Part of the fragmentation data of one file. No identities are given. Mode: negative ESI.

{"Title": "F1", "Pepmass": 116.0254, "MZ": [99.926, 89.015, 116.026, 65.014], "I": [1.00, 0.25, 0.24, 0.13]}

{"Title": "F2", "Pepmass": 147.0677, "MZ": [61.988, 102.949, 58.958, 120.032, 70.030, 120.067, 87.925, 105.046], "I": [1.00, 0.15, 0.13, 0.10, 0.08, 0.04, 0.04, 0.03]}

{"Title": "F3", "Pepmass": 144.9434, "MZ": [100.934, 69.774, 100.953, 58.767, 60.798, 57.095, 53.150, 52.836, 131.097], "I": [1.00, 0.59, 0.32, 0.17, 0.15, 0.15, 0.14, 0.13, 0.13]}

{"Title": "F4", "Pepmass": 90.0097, "MZ": [90.010, 70.008, 70.103, 64.006, 70.993, 55.050, 76.885, 50.992, 55.950], "I": [1.00, 0.04, 0.04, 0.03, 0.03, 0.01, 0.01, 0.01, 0.01]}

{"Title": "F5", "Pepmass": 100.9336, "MZ": [100.934, 70.033, 70.005], "I": [1.00, 0.04, 0.02]}

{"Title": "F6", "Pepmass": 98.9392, "MZ": [98.939, 81.936, 70.006, 69.992, 70.101, 69.974, 82.954, 70.956], "I": [1.00, 0.02, 0.01, 0.01, 0.01, 0.01, 0.01, 0.01]}

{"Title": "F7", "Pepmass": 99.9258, "MZ": [99.926, 83.931], "I": [1.00, 0.04]}

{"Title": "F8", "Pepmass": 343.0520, "MZ": [96.969, 78.959], "I": [1.00, 0.34]}

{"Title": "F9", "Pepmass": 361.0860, "MZ": [115.004, 71.013, 70.221, 51.216, 108.811, 50.599, 57.029, 123.767], "I": [1.00, 0.42, 0.42, 0.13, 0.12, 0.11, 0.10, 0.09]}

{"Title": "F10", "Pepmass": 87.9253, "MZ": [87.925, 69.794, 60.993, 71.202, 58.525, 51.354, 69.890, 86.369, 59.316], "I": [1.00, 0.29, 0.26, 0.16, 0.07, 0.07, 0.07, 0.07, 0.06]}

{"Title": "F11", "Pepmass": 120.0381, "MZ": [76.048, 98.105, 72.001, 111.009], "I": [1.00, 0.09, 0.08, 0.08]}

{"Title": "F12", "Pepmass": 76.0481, "MZ": [76.048, 70.040, 58.037, 63.837, 51.889], "I": [1.00, 0.44, 0.35, 0.11, 0.10]}

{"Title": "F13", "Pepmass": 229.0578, "MZ": [154.026, 71.840, 197.031, 117.525, 146.570], "I": [1.00, 0.27, 0.22, 0.14, 0.13]}

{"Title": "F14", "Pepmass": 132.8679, "MZ": [132.868, 69.894, 70.073, 98.937], "I": [1.00, 0.31, 0.03, 0.03]}

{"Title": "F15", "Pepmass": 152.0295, "MZ": [152.031, 69.809, 112.957, 96.961, 83.132, 133.324], "I": [1.00, 0.15, 0.04, 0.03, 0.02, 0.02]}

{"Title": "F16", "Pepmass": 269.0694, "MZ": [61.988, 269.069, 184.091], "I": [1.00, 0.05, 0.03]}

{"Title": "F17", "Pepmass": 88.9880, "MZ": [60.993, 69.803, 88.988, 69.783, 70.180, 70.541, 71.805, 51.795, 82.487, 70.779, 71.307, 70.750, 86.344, 77.168, 60.829, 57.550, 53.267, 63.606], "I": [1.00, 0.30, 0.25, 0.24, 0.14, 0.10, 0.05, 0.03, 0.03, 0.03, 0.03, 0.03, 0.03, 0.03, 0.03, 0.03, 0.03, 0.02]}

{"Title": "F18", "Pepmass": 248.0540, "MZ": [180.067, 202.048, 163.040, 119.050, 107.050, 192.930, 72.009, 93.035], "I": [1.00, 0.20, 0.15, 0.06, 0.04, 0.03, 0.03, 0.02]}

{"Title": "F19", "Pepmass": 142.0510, "MZ": [142.050, 69.985, 114.952, 50.050, 67.042, 83.999], "I": [1.00, 0.11, 0.10, 0.09, 0.09, 0.09]}

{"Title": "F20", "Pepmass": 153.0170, "MZ": [153.017, 87.045, 112.956, 113.955, 127.038, 69.097, 93.967, 135.943], "I": [1.00, 0.53, 0.15, 0.04, 0.03, 0.03, 0.03, 0.02]}

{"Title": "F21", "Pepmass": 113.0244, "MZ": [71.209, 83.880, 88.473], "I": [1.00, 0.44, 0.41]}

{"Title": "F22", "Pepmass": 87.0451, "MZ": [87.045, 82.117, 76.100], "I": [1.00, 0.69, 0.68]}

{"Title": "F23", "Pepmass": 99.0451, "MZ": [69.830, 70.335, 72.190, 76.275, 72.720, 84.547], "I": [1.00, 0.56, 0.19, 0.18, 0.16, 0.10]}

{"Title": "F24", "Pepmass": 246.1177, "MZ": [129.038, 116.071, 117.075, 128.035, 146.945, 61.988, 146.959, 108.958, 158.072], "I": [1.00, 0.85, 0.75, 0.72, 0.50, 0.47, 0.46, 0.45, 0.42]}

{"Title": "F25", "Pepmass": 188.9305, "MZ": [188.930, 78.919, 70.729, 69.779, 69.543, 70.162, 132.918], "I": [1.00, 0.11, 0.02, 0.02, 0.02, 0.01, 0.01]}

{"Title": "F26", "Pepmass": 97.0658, "MZ": [78.959], "I": [1.00]}

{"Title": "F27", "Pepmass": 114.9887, "MZ": [102.989, 86.994, 70.999, 99.926], "I": [1.00, 0.21, 0.08, 0.06]}

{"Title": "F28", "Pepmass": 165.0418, "MZ": [148.048, 72.009, 165.042, 96.970, 147.045, 92.059], "I": [1.00, 0.32, 0.18, 0.06, 0.02, 0.02]}

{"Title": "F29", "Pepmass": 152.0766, "MZ": [63.333, 54.801, 71.838], "I": [1.00, 0.99, 0.82]}

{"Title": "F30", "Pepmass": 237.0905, "MZ": [169.103, 152.076, 72.009, 69.958, 237.090], "I": [1.00, 0.35, 0.13, 0.04, 0.02]}
